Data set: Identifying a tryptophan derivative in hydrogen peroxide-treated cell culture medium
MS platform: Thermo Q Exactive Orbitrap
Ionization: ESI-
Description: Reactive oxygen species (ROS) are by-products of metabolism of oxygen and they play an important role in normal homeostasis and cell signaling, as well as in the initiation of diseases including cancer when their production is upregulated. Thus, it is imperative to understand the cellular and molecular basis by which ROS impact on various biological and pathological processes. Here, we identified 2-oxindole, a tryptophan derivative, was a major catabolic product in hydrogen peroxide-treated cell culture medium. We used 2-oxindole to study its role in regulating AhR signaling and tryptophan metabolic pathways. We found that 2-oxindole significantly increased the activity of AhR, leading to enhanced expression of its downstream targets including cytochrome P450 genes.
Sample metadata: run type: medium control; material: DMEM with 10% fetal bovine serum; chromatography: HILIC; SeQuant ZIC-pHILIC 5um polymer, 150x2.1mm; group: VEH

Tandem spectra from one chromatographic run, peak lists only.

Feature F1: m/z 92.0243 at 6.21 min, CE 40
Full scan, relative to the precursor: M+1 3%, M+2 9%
|m/z|INTENSITY %|
|:---|:---|
|52.5095|29|
|65.0133|100|
|71.7954|35|
|73.6298|32|
|89.8565|31|

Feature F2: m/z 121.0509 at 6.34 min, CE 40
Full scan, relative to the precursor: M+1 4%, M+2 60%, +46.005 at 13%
|m/z|INTENSITY %|
|:---|:---|
|51.3082|90|
|70.5867|100|
|85.3253|100|

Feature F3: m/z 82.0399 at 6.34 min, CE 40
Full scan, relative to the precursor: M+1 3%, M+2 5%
|m/z|INTENSITY %|
|:---|:---|
|51.2549|78|
|51.3086|100|
|59.4074|77|

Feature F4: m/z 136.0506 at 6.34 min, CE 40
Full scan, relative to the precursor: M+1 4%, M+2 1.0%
|m/z|INTENSITY %|
|:---|:---|
|57.4111|65|
|62.2816|72|
|70.7322|73|
|73.8215|68|
|108.3913|95|
|133.8916|100|

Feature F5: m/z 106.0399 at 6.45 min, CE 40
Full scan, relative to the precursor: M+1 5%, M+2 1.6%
|m/z|INTENSITY %|
|:---|:---|
|64.0181|19|
|65.0134|18|
|100.5629|4|
|106.0400|100|

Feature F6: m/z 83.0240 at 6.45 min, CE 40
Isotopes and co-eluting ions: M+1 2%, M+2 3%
|m/z|INTENSITY %|
|:---|:---|
|53.5470|35|
|54.1985|33|
|65.8246|37|
|83.0239|100|

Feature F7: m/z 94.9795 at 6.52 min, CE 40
|m/z|INTENSITY %|
|:---|:---|
|76.9689|100|
|94.9795|49|

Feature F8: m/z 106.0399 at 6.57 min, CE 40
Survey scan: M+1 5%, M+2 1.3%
|m/z|INTENSITY %|
|:---|:---|
|65.0133|100|
|66.0088|4|
|97.0398|5|
|99.9585|5|

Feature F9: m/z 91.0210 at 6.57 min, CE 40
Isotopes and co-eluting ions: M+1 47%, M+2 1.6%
|m/z|INTENSITY %|
|:---|:---|
|50.0024|16|
|52.9238|10|
|52.9923|10|
|54.9522|9|
|59.9663|14|
|74.9896|100|
|75.9611|15|
|91.0209|20|

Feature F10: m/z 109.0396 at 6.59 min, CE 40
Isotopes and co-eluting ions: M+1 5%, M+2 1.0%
|m/z|INTENSITY %|
|:---|:---|
|67.0290|100|
|87.8762|24|
|97.2309|23|
|109.0400|32|

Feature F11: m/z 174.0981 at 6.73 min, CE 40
|m/z|INTENSITY %|
|:---|:---|
|58.2508|13|
|75.0119|38|
|78.7227|11|
|156.0745|100|
|174.0981|50|

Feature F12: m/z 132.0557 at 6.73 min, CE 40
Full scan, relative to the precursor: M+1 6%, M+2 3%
|m/z|INTENSITY %|
|:---|:---|
|60.9798|60|
|61.0133|60|
|61.0566|50|
|62.8866|60|
|63.9479|53|
|64.9238|67|
|67.0291|60|
|69.9014|55|
|72.0024|63|
|81.0571|59|
|86.9186|56|
|91.0291|100|
|94.1028|57|
|97.1166|51|
|105.0448|69|
|119.9053|65|
|119.9901|74|
